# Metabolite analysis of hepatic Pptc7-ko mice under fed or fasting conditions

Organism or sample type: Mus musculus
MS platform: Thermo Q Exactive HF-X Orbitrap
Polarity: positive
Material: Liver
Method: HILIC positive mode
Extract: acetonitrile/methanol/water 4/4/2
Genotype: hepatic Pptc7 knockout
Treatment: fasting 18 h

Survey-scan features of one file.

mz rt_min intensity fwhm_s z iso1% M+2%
206.0774 8.96 2.2e6 59 - - -
430.3162 8.96 4.4e5 4 1 24 -
248.0048 8.96 2.5e5 36 - - -
103.0871 8.98 4.8e5 5 - - -
189.9698 8.99 3.1e5 62 - - -
128.9537 9.01 3.6e5 43 - - -
344.9844 9.02 2.2e6 34 - - -
169.9858 9.02 7.6e5 3 - - -
223.0082 9.02 5.3e5 37 - - -
178.0862 9.02 3.2e5 6 - - -
140.0682 9.02 3.2e5 3 - - -
360.9584 9.02 3.0e5 33 - - -
249.0015 9.02 2.6e5 36 - - -
486.9962 9.02 2.6e5 34 - - -
79.9903 9.04 4.7e5 63 - - -
166.0835 9.04 4.5e5 5 - - -
202.1550 9.05 5.7e5 7 - - -
150.1124 9.05 2.8e5 5 - - -
165.0998 9.05 9.5e5 5 - - -
182.0317 9.07 2.0e6 60 - - -
276.1805 9.07 9.1e5 5 1 14 -
183.0615 9.07 3.4e5 47 - - -
208.0750 9.07 3.3e5 40 - - -
154.1339 9.08 3.1e5 42 - - -
166.0512 9.09 1.2e6 60 - - -
139.0179 9.09 6.5e5 44 - - -
230.1247 9.09 2.7e5 4 - - -
247.0039 9.10 1.9e6 36 - - -
420.9705 9.10 9.2e5 33 - - -
339.0175 9.10 9.1e5 32 - - -
241.0495 9.10 9.1e5 50 - - -
297.9910 9.10 8.8e5 36 - - -
379.9940 9.10 7.6e5 34 - - -
323.0399 9.10 7.0e5 52 - - -
338.9674 9.10 6.4e5 35 - - -
225.2073 9.10 6.1e5 24 - - -
364.0164 9.10 5.9e5 36 1 25 -
263.0314 9.10 5.5e5 39 - - -
199.0390 9.10 4.9e5 40 - - -
322.9900 9.10 3.0e5 34 - - -
122.0714 9.12 6.3e5 2 - - -
244.1114 9.13 5.7e5 4 - - -
188.1757 9.13 4.2e5 21 - - -
148.0968 9.13 3.4e5 6 - - -
185.0213 9.14 8.0e5 57 - - -
245.1496 9.14 4.3e5 5 - - -
265.1117 9.15 3.1e6 5 1 14 5
122.0715 9.15 1.2e6 3 - - -
144.0478 9.15 3.8e5 4 - - -
157.0972 9.15 2.6e5 6 - - -
177.1346 9.17 3.2e6 6 1 7 -
167.1543 9.17 1.0e6 65 1 14 -
225.0719 9.17 3.8e5 54 - - -
686.1369 9.17 3.2e5 8 2 89 -
251.1964 9.18 8.8e5 6 - - -
320.0392 9.18 6.4e5 7 - - -
274.1647 9.18 5.4e5 3 - - -
145.1084 9.18 3.7e5 3 - - -
396.0250 9.18 2.6e5 6 - - -
262.1873 9.18 2.4e5 2 - - -
402.0421 9.18 2.4e5 8 - - -
218.1499 9.20 8.8e5 6 - - -
217.1658 9.20 6.4e5 6 - - -
234.0770 9.20 3.2e5 23 - - -
304.0743 9.20 2.5e5 6 - - -
74.0971 9.21 1.8e6 12 - - -
282.0798 9.21 6.2e5 6 - - -
117.7735 9.21 5.2e5 4 - - -
374.0433 9.21 3.8e5 8 - - -
178.0241 9.21 2.6e5 7 - - -
216.0543 9.22 2.8e6 5 1 13 -
119.0835 9.22 2.5e6 6 - - -
298.0573 9.22 1.9e6 6 - - -
780.5517 9.22 1.6e6 2 1 55 -
200.0767 9.22 1.1e6 3 - - -
241.1032 9.22 1.0e6 5 - - -
141.0653 9.22 8.0e5 6 - - -
804.5506 9.22 8.0e5 2 1 46 -
333.1330 9.22 7.7e5 3 - - -
132.1383 9.22 7.1e5 10 - - -
118.4014 9.22 6.8e5 6 - - -
380.0602 9.22 6.7e5 6 - - -
180.0866 9.22 6.4e5 29 - - -
117.7727 9.22 6.3e5 5 - - -
355.1147 9.22 4.5e5 3 - - -
263.0851 9.22 4.5e5 7 - - -
796.5239 9.22 3.8e5 2 - - -
211.0123 9.22 3.2e5 24 - - -
355.0484 9.22 3.1e5 6 - - -
358.0655 9.22 2.7e5 4 - - -
162.0501 9.23 3.2e6 7 1 10 -
273.1210 9.23 1.2e6 3 - - -
222.0712 9.23 1.2e6 5 - - -
279.0629 9.23 9.1e5 7 - - -
159.1128 9.23 7.0e5 6 - - -
258.1440 9.23 5.0e5 4 - - -
166.0547 9.23 4.4e5 57 - - -
364.0826 9.23 3.8e5 6 - - -
339.1375 9.23 3.8e5 3 - - -
203.0767 9.23 3.5e5 7 - - -
102.0554 9.23 3.5e5 53 - - -
157.5729 9.24 4.1e5 4 - - -
191.0402 9.27 3.0e5 6 - - -
167.0485 9.28 1.9e6 57 - - -
780.5514 9.28 1.6e6 9 - - -
828.5512 9.28 8.2e5 8 - - -
804.5514 9.28 6.8e5 7 - - -
271.9729 9.28 2.5e5 6 - - -
124.0243 9.29 4.7e5 57 - - -
184.0454 9.29 3.1e5 51 - - -
279.0387 9.30 1.3e6 15 1 11 -
200.0230 9.30 1.0e6 48 - - -
282.0134 9.30 4.9e5 12 - - -
225.0293 9.30 4.8e5 15 - - -
263.0611 9.31 6.0e5 15 - - -
258.1699 9.31 4.0e5 5 - - -
184.0029 9.31 3.2e5 59 - - -
182.0255 9.31 2.5e5 45 - - -
104.3680 9.32 1.5e6 3 - - -
103.8478 9.32 1.5e6 3 - - -
138.0550 9.32 8.1e5 5 - - -
162.0761 9.32 6.2e5 32 - - -
320.0650 9.32 5.6e5 14 - - -
160.0369 9.32 4.7e5 5 - - -
380.2560 9.32 4.7e5 4 - - -
103.5678 9.32 4.2e5 8 - - -
104.6506 9.32 2.9e5 8 - - -
781.5550 9.34 8.3e5 9 - - -
240.1204 9.36 7.5e5 5 - - -
203.0526 9.38 7.8e5 7 - - -
134.1176 9.40 3.3e6 42 1 8 -
165.0544 9.41 1.0e6 4 - - -
136.0757 9.41 8.4e5 5 - - -
226.0454 9.41 2.9e5 7 - - -
187.0366 9.41 2.6e5 3 - - -
123.0441 9.42 2.8e5 6 - - -
84.0813 9.44 5.6e5 2 - - -
104.3690 9.45 3.1e5 5 - - -
420.9704 9.46 5.1e5 13 - - -
446.3111 9.46 3.2e5 3 - - -
139.1230 9.46 2.7e5 48 - - -
130.0499 9.47 2.1e6 2 1 6 -
400.2693 9.47 4.3e5 4 - - -
84.0450 9.47 4.1e5 6 - - -
309.0368 9.47 3.6e5 4 - - -
269.0808 9.47 3.5e5 5 - - -
268.0604 9.47 2.5e5 4 - - -
260.1492 9.48 3.0e6 6 1 13 -
84.0814 9.48 1.0e6 3 - - -
233.0509 9.48 1.0e6 5 - - -
172.0604 9.48 7.4e5 6 - - -
174.0501 9.48 6.2e5 5 - - -
171.0764 9.48 5.4e5 5 - - -
227.0428 9.48 3.2e5 4 - - -
187.0366 9.48 2.7e5 3 - - -
138.0581 9.49 2.9e5 12 - - -
284.9723 9.49 2.5e5 25 - - -
122.0814 9.50 3.2e6 4 1 6 -
207.0795 9.51 4.0e5 9 - - -
780.5518 9.55 1.4e6 3 1 45 -
804.5511 9.55 6.4e5 3 - - -
828.5512 9.55 6.1e5 7 1 50 -
119.0817 9.55 4.9e5 7 - - -
169.9857 9.55 4.1e5 4 - - -
862.5549 9.55 3.2e5 3 1 47 -
796.5251 9.55 2.8e5 4 1 54 -
72.0815 9.57 4.7e5 32 - - -
106.0866 9.58 8.6e5 9 - - -
240.0954 9.60 1.9e6 5 1 8 -
218.1135 9.60 1.4e6 5 1 9 -
201.0869 9.60 1.4e6 5 1 9 -
159.0764 9.60 5.1e5 5 - - -
262.0773 9.60 2.9e5 6 - - -
444.2957 9.61 2.6e5 5 1 24 -
105.0428 9.63 2.5e6 3 - - -
176.0108 9.63 2.6e5 5 - - -
225.2073 9.64 8.4e5 39 - - -
688.1563 9.64 5.3e5 4 1 31 -
199.0906 9.64 3.8e5 6 - - -
128.9537 9.65 4.4e5 19 - - -
351.0014 9.65 2.5e5 24 - - -
374.2536 9.68 6.7e5 5 1 26 -
437.1931 9.68 2.9e5 18 - - -
105.0427 9.68 3.1e6 15 - - -
79.9903 9.68 3.6e5 33 - - -
233.0508 9.68 2.7e5 6 - - -
104.3680 9.68 2.7e5 3 - - -
220.0692 9.70 3.0e5 6 - - -
124.0871 9.71 7.6e5 39 - - -
174.1237 9.72 2.6e6 6 1 7 -
685.4355 9.72 8.5e5 34 - - -
95.0609 9.72 7.4e5 6 - - -
163.0477 9.72 6.5e5 4 - - -
455.1264 9.72 3.4e5 4 - - -
136.0869 9.72 3.2e5 4 - - -
148.0344 9.73 1.5e6 4 1 8 -
158.1288 9.73 4.5e5 8 - - -
243.0651 9.73 3.5e5 4 - - -
270.1123 9.73 2.5e5 5 - - -
378.1327 9.74 2.8e5 5 - - -
